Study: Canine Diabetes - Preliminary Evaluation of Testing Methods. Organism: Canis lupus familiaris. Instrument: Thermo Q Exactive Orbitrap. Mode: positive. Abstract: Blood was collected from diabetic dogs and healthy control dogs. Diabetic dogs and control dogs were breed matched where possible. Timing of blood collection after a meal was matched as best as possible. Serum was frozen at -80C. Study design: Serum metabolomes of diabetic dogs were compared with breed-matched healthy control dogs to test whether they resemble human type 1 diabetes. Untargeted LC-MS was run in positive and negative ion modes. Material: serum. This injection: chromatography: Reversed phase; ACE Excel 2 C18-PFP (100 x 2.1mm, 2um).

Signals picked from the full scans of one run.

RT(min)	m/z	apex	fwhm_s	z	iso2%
8.56	168.5648	2.0e5	3	2	-
8.56	148.5534	1.7e5	2	-	-
8.56	148.0516	9.8e5	3	-	-
8.56	90.5067	2.1e5	2	-	-
8.57	79.0178	3.0e5	2	-	-
8.58	90.5066	2.0e5	1	-	-
8.58	154.9898	5.0e5	205	-	-
8.58	88.0756	2.7e5	9	-	-
8.58	173.1070	2.1e5	2	1	-
8.59	82.0221	5.9e5	3	-	-
8.59	83.5168	2.4e5	5	-	-
8.59	111.5367	4.8e5	226	-	-
8.59	74.0600	3.5e5	11	-	-
8.59	263.1050	2.8e5	2	1	-
8.60	79.0178	3.1e5	2	-	-
8.60	102.0066	2.8e5	7	-	-
8.61	182.1285	2.7e5	2	-	-
8.61	313.1613	1.8e5	2	1	-
8.61	267.1216	2.0e5	4	1	-
8.62	82.0220	5.7e5	1	-	-
8.62	279.1698	2.2e5	2	1	-
8.62	130.5088	1.8e5	114	-	-
8.63	89.5066	1.3e6	1	-	-
8.64	363.2366	2.5e5	2	1	-
8.64	83.5168	2.3e5	4	-	-
8.64	90.5066	2.1e5	1	-	-
8.65	79.0178	2.9e5	2	-	-
8.65	95.0438	2.4e5	4	-	-
8.65	82.0221	6.0e5	6	-	-
8.65	271.1144	4.7e5	2	1	-
8.66	90.5066	2.0e5	1	-	-
8.67	194.0806	3.9e5	2	-	-
8.67	157.5439	2.0e5	2	2	-
8.67	88.0756	2.6e5	3	-	-
8.67	204.1103	2.5e5	2	-	-
8.68	79.0178	3.3e5	4	-	-
8.68	90.5066	2.0e5	2	-	-
8.69	189.0646	9.6e5	2	-	-
8.69	139.0516	5.2e5	2	-	-
8.69	102.0065	2.9e5	7	-	-
8.69	329.1561	2.6e5	2	1	-
8.69	164.5581	1.9e5	2	-	-
8.69	283.1144	2.4e5	2	1	-
8.70	235.1070	1.7e5	2	2	-
8.71	88.0756	2.6e5	6	-	-
8.71	90.5066	2.4e5	1	-	-
8.71	89.5066	1.3e6	4	-	-
8.71	363.2366	6.7e5	3	1	2
8.71	221.6086	3.6e5	2	2	-
8.71	201.1228	2.9e5	2	-	-
8.71	83.5168	2.3e5	2	-	-
8.72	241.1040	3.1e5	2	-	-
8.72	79.0177	2.8e5	1	-	-
8.72	90.5067	2.1e5	4	-	-
8.74	144.0385	1.0e6	2	-	-
8.74	169.0855	3.3e5	3	1	-
8.74	132.5308	2.3e5	3	-	-
8.74	79.0177	2.8e5	1	-	-
8.76	127.1115	1.6e5	30	-	-
8.76	111.0802	2.1e5	4	-	-
8.76	400.2895	1.9e5	7	1	-
8.77	89.5066	1.3e6	2	-	-
8.77	82.0221	5.9e5	3	-	-
8.77	188.1276	1.8e5	3	-	-
8.77	89.0597	5.2e5	2	-	-
8.77	208.1901	4.4e5	3	1	-
8.77	130.5619	3.1e5	3	-	-
8.77	121.5566	2.8e5	2	-	-
8.77	142.1224	2.7e5	3	-	-
8.77	130.0860	2.2e5	4	-	-
8.77	120.0806	1.9e5	2	-	-
8.78	164.5517	3.9e5	2	2	-
8.78	84.0637	3.2e5	18	1	-
8.78	166.0860	2.3e5	2	1	-
8.78	181.1626	1.9e5	3	-	-
8.78	83.5168	2.5e5	3	-	-
8.79	90.5067	2.0e5	2	-	-
8.80	89.5066	1.3e6	1	-	-
8.81	79.0178	2.9e5	4	-	-
8.83	329.1560	3.4e5	2	1	-
8.83	186.0183	1.8e5	88	-	-
8.84	82.0221	6.2e5	2	-	-
8.85	89.5066	1.3e6	3	-	-
8.86	202.1432	2.0e5	2	-	-
8.86	251.1247	1.8e5	4	-	-
8.86	95.0438	2.6e5	10	-	-
8.87	88.0756	2.8e5	5	-	-
8.87	130.0647	3.2e5	2	-	-
8.87	84.0637	2.8e5	11	-	-
8.87	179.0632	2.5e5	3	-	-
8.87	177.0491	6.3e5	2	2	-
8.87	156.5361	4.1e5	2	2	-
8.88	82.0221	5.6e5	2	-	-
8.88	83.5168	2.4e5	2	-	-
8.88	283.0068	8.4e5	2	1	97
8.88	79.0177	2.8e5	1	-	-
8.88	171.5644	1.8e5	2	-	-
8.89	245.1377	2.6e5	2	1	-
8.89	90.5067	2.1e5	6	-	-
8.90	95.0438	2.4e5	4	-	-
